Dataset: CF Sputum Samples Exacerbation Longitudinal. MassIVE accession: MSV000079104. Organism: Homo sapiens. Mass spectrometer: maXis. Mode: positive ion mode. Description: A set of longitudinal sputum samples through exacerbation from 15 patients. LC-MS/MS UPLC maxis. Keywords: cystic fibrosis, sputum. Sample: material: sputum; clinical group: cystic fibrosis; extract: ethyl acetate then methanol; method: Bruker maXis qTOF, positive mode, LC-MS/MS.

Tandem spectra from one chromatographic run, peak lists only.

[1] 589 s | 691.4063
124.9961 9
129.9891 8
184.0717 8
185.0789 13
216.9218 7
217.0889 7
226.9547 13
265.9565 10
302.1330 11
353.2669 10
466.5279 9
485.1294 8
488.8475 8
496.8063 7
622.4337 7
650.8794 8
689.6580 7
691.4023 100

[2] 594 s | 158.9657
104.0541 53
131.0646 69
145.0807 40
146.0846 100

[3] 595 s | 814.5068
150.1292 26
184.0757 100
200.9630 16
208.0023 46
226.9547 33
336.9334 33
337.9395 18
366.9034 16
461.2128 18
466.5236 18
627.5404 30
682.7711 16
744.5070 19
745.5103 20
746.5156 68
747.5186 32
749.5182 17
812.6115 19

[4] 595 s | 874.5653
157.9927 19
237.1095 19
287.9879 23
294.9428 20
499.3291 21
525.2688 19
671.7806 23
723.8020 23
747.4886 54
785.4135 19
804.5631 31
805.5685 32
805.6265 18
806.5717 100
807.5740 33
808.5706 30
822.5365 18
864.5438 19

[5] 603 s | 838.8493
184.0770 32
207.9963 46
226.9527 81
243.9399 26
362.9303 87
366.0691 28
405.9307 28
417.2601 24
430.9186 100
431.9224 48
498.8995 58
653.5580 25
770.3436 31
770.5268 44
771.5449 26
772.5214 40
772.5774 28
837.0579 27

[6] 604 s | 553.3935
129.9891 41
158.9645 40
200.9574 76
208.9532 52
226.9578 38
268.9541 43
271.2830 38
282.2749 42
313.1801 100
314.1961 47
315.1758 38
337.2009 39
373.2550 50
550.4357 40
550.6334 37
551.3113 38
551.6353 56
553.3999 77

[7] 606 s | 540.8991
90.9727 21
135.0026 23
140.9575 17
142.8232 14
158.9692 30
187.1353 13
197.9709 13
200.9550 100
201.9644 19
265.9677 15
268.9475 16
335.1065 16
365.1330 14
371.2506 18
398.8724 16
492.5580 20
538.6039 35
539.2866 14

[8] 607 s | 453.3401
135.0035 26
158.9598 24
162.9465 37
187.0408 100
189.0431 20
193.0953 29
208.0968 19
209.1661 28
228.1523 21
230.0531 30
242.9245 29
249.0674 26
323.8611 17
371.1586 18
385.1837 22
385.3087 20
411.3256 22
453.3439 25

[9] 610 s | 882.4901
90.9803 30
154.8837 31
216.0902 31
217.1036 59
218.0988 27
226.9576 51
404.9172 31
465.4024 27
472.9189 40
540.9033 62
673.2929 32
733.7791 35
746.5065 100
748.5241 30
811.6119 28
812.6241 38
816.5258 27
878.7276 33

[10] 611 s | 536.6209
129.9865 15
153.0513 18
158.9648 39
200.9574 17
226.9544 15
230.9505 20
263.8995 14
265.9662 44
270.3201 14
284.3015 17
298.9416 14
320.1506 15
361.1470 14
367.9144 14
401.2968 15
414.8488 16
491.2548 15
536.6197 100

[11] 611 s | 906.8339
226.9523 53
227.9539 38
283.0227 85
294.9394 35
362.9269 61
430.9204 100
498.9028 44
594.8372 44
634.8831 56
700.7932 33
704.4620 37
705.4424 35
716.8103 38
744.5356 47
769.6118 35
772.5337 37
772.5934 34
841.5378 34

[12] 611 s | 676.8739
129.9913 21
158.9618 19
159.0351 19
184.0727 53
200.9545 100
226.9548 33
249.1868 23
265.9661 33
268.9671 22
305.1327 19
335.2121 25
336.9354 36
337.9312 19
362.9315 21
391.2853 21
408.9235 21
446.9175 21
466.5408 18
